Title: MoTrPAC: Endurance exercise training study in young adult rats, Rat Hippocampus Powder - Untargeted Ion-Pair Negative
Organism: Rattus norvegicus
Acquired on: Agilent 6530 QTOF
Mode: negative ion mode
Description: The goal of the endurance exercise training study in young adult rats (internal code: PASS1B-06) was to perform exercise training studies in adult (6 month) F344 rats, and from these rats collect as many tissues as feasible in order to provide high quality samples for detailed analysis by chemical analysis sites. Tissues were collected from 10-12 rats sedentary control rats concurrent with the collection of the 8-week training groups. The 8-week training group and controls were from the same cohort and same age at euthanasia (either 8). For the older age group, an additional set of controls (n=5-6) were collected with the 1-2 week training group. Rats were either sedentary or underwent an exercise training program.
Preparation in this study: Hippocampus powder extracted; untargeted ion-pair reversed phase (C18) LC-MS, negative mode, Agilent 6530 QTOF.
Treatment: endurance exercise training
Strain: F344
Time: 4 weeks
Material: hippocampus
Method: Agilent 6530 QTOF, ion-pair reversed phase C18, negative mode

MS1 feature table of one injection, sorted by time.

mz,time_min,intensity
855.041,13.19,1.8e3
713.028,13.19,1.7e3
463.130,13.19,1.6e3
647.029,13.19,1.6e3
457.181,13.19,1.5e3
646.031,13.19,1.2e3
692.039,13.19,1.1e3
721.037,13.20,2.3e3
835.041,13.20,2.1e3
687.044,13.20,1.9e3
779.041,13.20,1.9e3
923.049,13.20,1.2e3
935.042,13.20,1.1e3
601.032,13.22,1.8e3
789.051,13.22,1.8e3
799.046,13.22,1.7e3
815.043,13.22,1.7e3
537.020,13.22,1.2e3
893.053,13.22,1.1e3
785.038,13.24,2.1e3
599.018,13.24,1.8e3
701.041,13.24,1.6e3
555.019,13.24,1.2e3
627.034,13.25,2.2e3
749.042,13.25,2.1e3
843.048,13.25,2.0e3
673.038,13.25,1.8e3
746.028,13.25,1.3e3
587.022,13.27,1.6e3
688.058,13.27,1.3e3
625.033,13.29,1.8e3
735.034,13.29,1.7e3
849.044,13.29,1.7e3
703.040,13.29,1.6e3
571.020,13.29,1.2e3
929.049,13.29,1.2e3
690.038,13.29,1.2e3
541.014,13.29,1.1e3
533.027,13.29,1.1e3
913.038,13.29,1.1e3
679.042,13.30,2.5e3
655.033,13.30,2.2e3
793.037,13.30,2.2e3
719.040,13.30,2.1e3
771.042,13.30,1.9e3
911.041,13.30,1.8e3
728.044,13.30,1.7e3
718.047,13.30,1.7e3
563.025,13.30,1.5e3
678.023,13.30,1.5e3
740.042,13.30,1.1e3
694.042,13.30,1.1e3
606.032,13.30,1.1e3
753.042,13.32,2.6e3
611.034,13.32,1.5e3
838.047,13.32,1.2e3
681.035,13.34,2.2e3
775.040,13.34,2.2e3
877.048,13.34,1.8e3
853.054,13.34,1.7e3
919.048,13.34,1.6e3
600.020,13.34,1.4e3
656.048,13.34,1.4e3
595.036,13.34,1.4e3
722.050,13.34,1.3e3
577.029,13.34,1.3e3
525.030,13.34,1.3e3
774.054,13.34,1.2e3
757.040,13.35,2.5e3
593.026,13.35,2.3e3
629.032,13.35,2.0e3
887.054,13.35,1.9e3
859.059,13.35,1.8e3
895.051,13.35,1.6e3
591.025,13.35,1.4e3
712.043,13.35,1.3e3
664.041,13.35,1.3e3
794.051,13.35,1.2e3
884.055,13.35,1.2e3
840.044,13.35,1.2e3
636.016,13.35,1.1e3
975.062,13.35,1.1e3
795.048,13.37,2.7e3
633.032,13.37,2.7e3
801.049,13.37,2.4e3
631.027,13.37,2.0e3
623.031,13.37,1.9e3
641.041,13.37,1.8e3
901.058,13.37,1.5e3
698.040,13.37,1.4e3
917.051,13.37,1.2e3
937.066,13.37,1.2e3
628.034,13.37,1.1e3
943.053,13.37,1.1e3
773.047,13.39,2.9e3
657.042,13.39,2.6e3
583.032,13.39,1.9e3
639.033,13.39,1.9e3
907.067,13.39,1.8e3
613.028,13.39,1.8e3
597.030,13.39,1.7e3
913.058,13.39,1.6e3
921.051,13.39,1.5e3
678.032,13.39,1.3e3
529.012,13.39,1.2e3
758.030,13.39,1.1e3
650.029,13.39,1.1e3
963.057,13.39,1.1e3
713.040,13.40,2.6e3
707.035,13.40,2.3e3
601.028,13.40,1.9e3
832.048,13.40,1.4e3
565.030,13.40,1.3e3
896.070,13.40,1.3e3
949.066,13.40,1.3e3
553.025,13.40,1.1e3
864.044,13.40,1.1e3
665.039,13.42,2.8e3
735.044,13.42,2.8e3
823.050,13.42,2.7e3
781.047,13.42,2.5e3
673.033,13.42,2.4e3
671.036,13.42,2.3e3
809.049,13.42,2.1e3
605.029,13.42,1.6e3
776.063,13.42,1.4e3
575.027,13.42,1.3e3
796.052,13.42,1.3e3
596.010,13.42,1.2e3
535.020,13.42,1.1e3
799.052,13.44,3.0e3
691.041,13.44,2.6e3
819.046,13.44,2.6e3
855.055,13.44,2.3e3
873.054,13.44,2.3e3
841.045,13.44,2.3e3
615.033,13.44,2.1e3
653.034,13.44,2.1e3
599.026,13.44,1.9e3
449.150,13.44,1.7e3
557.002,13.44,1.6e3
688.032,13.44,1.5e3
917.067,13.44,1.5e3
798.062,13.44,1.4e3
648.027,13.44,1.3e3
579.020,13.44,1.2e3
651.027,13.45,3.0e3
677.037,13.45,2.7e3
514.284,13.45,2.6e3
827.050,13.45,2.5e3
659.037,13.45,2.4e3
645.030,13.45,2.4e3
871.055,13.45,2.3e3
635.026,13.45,2.2e3
879.057,13.45,2.0e3
617.032,13.45,1.8e3
704.039,13.45,1.7e3
702.040,13.45,1.6e3
718.028,13.45,1.6e3
708.036,13.45,1.5e3
674.049,13.45,1.5e3
571.016,13.45,1.5e3
818.047,13.45,1.4e3
579.029,13.45,1.3e3
933.067,13.45,1.3e3
810.039,13.45,1.2e3
943.061,13.45,1.1e3
700.048,13.45,1.1e3
765.043,13.47,3.1e3
663.033,13.47,3.0e3
761.043,13.47,3.0e3
755.047,13.47,2.9e3
723.039,13.47,2.7e3
839.049,13.47,2.7e3
721.040,13.47,2.7e3
651.034,13.47,2.6e3
689.036,13.47,2.5e3
833.050,13.47,2.3e3
637.027,13.47,2.3e3
617.021,13.47,2.2e3
569.026,13.47,2.0e3
609.030,13.47,2.0e3
458.240,13.47,1.9e3
595.031,13.47,1.9e3
611.031,13.47,1.9e3
649.031,13.47,1.9e3
607.031,13.47,1.9e3
662.029,13.47,1.7e3
806.056,13.47,1.7e3
740.054,13.47,1.7e3
672.034,13.47,1.5e3
515.014,13.47,1.4e3
545.014,13.47,1.4e3
802.047,13.47,1.4e3
585.332,13.47,1.2e3
945.065,13.47,1.1e3
894.084,13.47,1.1e3
967.067,13.47,1.1e3
555.354,13.49,3.7e3
727.037,13.49,3.2e3
739.040,13.49,3.2e3
753.047,13.49,3.0e3
687.034,13.49,2.9e3
711.038,13.49,2.8e3
657.034,13.49,2.4e3
857.059,13.49,2.1e3
885.058,13.49,2.1e3
859.049,13.49,2.0e3
877.073,13.49,1.9e3
867.049,13.49,1.8e3
605.020,13.49,1.8e3
897.058,13.49,1.7e3
905.066,13.49,1.5e3
925.058,13.49,1.5e3
937.054,13.49,1.4e3
630.037,13.49,1.3e3
573.011,13.49,1.2e3
640.027,13.49,1.2e3
811.053,13.50,2.8e3
731.038,13.50,2.7e3
751.048,13.50,2.6e3
601.022,13.50,2.4e3
953.050,13.50,2.2e3
893.063,13.50,1.8e3
778.049,13.50,1.8e3
581.033,13.50,1.7e3
891.051,13.50,1.7e3
899.056,13.50,1.7e3
925.065,13.50,1.4e3
846.057,13.50,1.3e3
642.045,13.50,1.3e3
547.017,13.50,1.2e3
985.003,13.50,1.1e3
733.038,13.52,3.5e3
805.048,13.52,3.2e3
759.040,13.52,3.0e3
675.037,13.52,3.0e3
749.046,13.52,2.9e3
849.060,13.52,2.4e3
669.033,13.52,2.3e3
825.057,13.52,2.2e3
597.020,13.52,2.0e3
722.044,13.52,1.9e3
758.045,13.52,1.8e3
700.033,13.52,1.8e3
854.061,13.52,1.7e3
889.062,13.52,1.7e3
680.040,13.52,1.6e3
621.023,13.52,1.6e3
901.054,13.52,1.4e3
706.052,13.52,1.3e3
741.041,13.53,3.2e3
665.032,13.53,3.1e3
771.045,13.53,3.1e3
803.047,13.53,3.0e3
667.025,13.53,2.3e3
869.059,13.53,2.3e3
881.061,13.53,2.0e3
706.046,13.53,1.8e3
577.014,13.53,1.8e3
915.063,13.53,1.7e3
730.035,13.53,1.6e3
907.062,13.53,1.6e3
585.020,13.53,1.5e3
911.056,13.53,1.4e3
929.054,13.53,1.4e3
664.030,13.53,1.3e3
563.029,13.53,1.3e3
614.028,13.53,1.2e3
713.034,13.55,3.4e3
777.042,13.55,3.2e3
769.047,13.55,3.2e3
669.023,13.55,3.1e3
815.047,13.55,2.7e3
709.037,13.55,2.6e3
819.054,13.55,2.6e3
643.032,13.55,2.4e3
647.027,13.55,2.1e3
639.024,13.55,2.0e3
316.921,13.55,2.0e3
551.029,13.55,2.0e3
874.048,13.55,1.4e3
880.070,13.55,1.4e3
660.038,13.55,1.3e3
927.057,13.55,1.3e3
656.042,13.55,1.3e3
640.040,13.55,1.2e3
467.286,13.55,1.2e3
1123.012,13.55,1.1e3
747.040,13.57,3.4e3
693.039,13.57,3.2e3
719.033,13.57,3.1e3
729.042,13.57,3.1e3
783.050,13.57,3.1e3
779.045,13.57,3.0e3
661.037,13.57,2.9e3
763.046,13.57,2.8e3
757.049,13.57,2.8e3
697.041,13.57,2.7e3
486.876,13.57,2.6e3
717.040,13.57,2.6e3
687.028,13.57,2.4e3
837.055,13.57,2.4e3
847.054,13.57,2.4e3
851.054,13.57,2.4e3
883.057,13.57,2.1e3
865.058,13.57,2.1e3
760.040,13.57,1.9e3
587.022,13.57,1.9e3
762.046,13.57,1.8e3
814.046,13.57,1.8e3
599.017,13.57,1.7e3
798.043,13.57,1.7e3
822.041,13.57,1.7e3
816.064,13.57,1.6e3
909.069,13.57,1.5e3
782.062,13.57,1.4e3
858.049,13.57,1.4e3
732.042,13.57,1.4e3
848.069,13.57,1.4e3
892.054,13.57,1.3e3
555.022,13.57,1.2e3
787.048,13.58,3.6e3
683.037,13.58,2.9e3
767.051,13.58,2.5e3
795.045,13.58,2.5e3
510.130,13.58,2.4e3
699.039,13.58,2.4e3
817.050,13.58,2.3e3
867.062,13.58,2.3e3
532.113,13.58,2.3e3
667.028,13.58,1.9e3
750.048,13.58,1.9e3
861.061,13.58,1.9e3
702.052,13.58,1.9e3
734.052,13.58,1.8e3
872.034,13.58,1.7e3
790.051,13.58,1.7e3
740.042,13.58,1.7e3
589.018,13.58,1.5e3
565.009,13.58,1.4e3
931.047,13.58,1.3e3
935.069,13.58,1.1e3
737.041,13.60,2.8e3
745.036,13.60,2.8e3
701.033,13.60,2.7e3
793.049,13.60,2.6e3
703.044,13.60,2.4e3
853.050,13.60,2.2e3
617.087,13.60,2.1e3
716.042,13.60,1.9e3
646.044,13.60,1.3e3
941.062,13.60,1.1e3
791.049,13.62,2.9e3
751.040,13.62,2.9e3
797.047,13.62,2.6e3
785.048,13.62,2.5e3
641.029,13.62,2.2e3
841.054,13.62,2.0e3
917.059,13.62,1.5e3
551.022,13.62,1.3e3
686.045,13.62,1.3e3
626.033,13.62,1.3e3
929.069,13.62,1.2e3
829.053,13.63,2.5e3
449.150,13.63,2.4e3
682.034,13.63,1.8e3
728.041,13.63,1.7e3
836.052,13.63,1.6e3
859.065,13.63,1.5e3
583.026,13.63,1.5e3
820.054,13.63,1.5e3
862.069,13.63,1.4e3
955.061,13.63,1.2e3
807.043,13.65,3.2e3
821.048,13.65,2.5e3
873.062,13.65,2.5e3
692.044,13.65,1.6e3
921.067,13.65,1.3e3
666.038,13.65,1.3e3
634.035,13.65,1.2e3
579.022,13.65,1.2e3
755.052,13.67,3.1e3
725.040,13.67,3.0e3
445.200,13.67,2.9e3
705.036,13.67,2.6e3
815.058,13.67,2.5e3
816.051,13.67,2.3e3
710.044,13.67,1.7e3
830.050,13.67,1.6e3
776.035,13.67,1.6e3
724.041,13.67,1.5e3
704.041,13.67,1.4e3
698.039,13.67,1.3e3
915.065,13.67,1.3e3
914.065,13.67,1.3e3
674.039,13.67,1.3e3
652.025,13.67,1.2e3
362.158,13.68,3.8e3
715.039,13.68,3.3e3
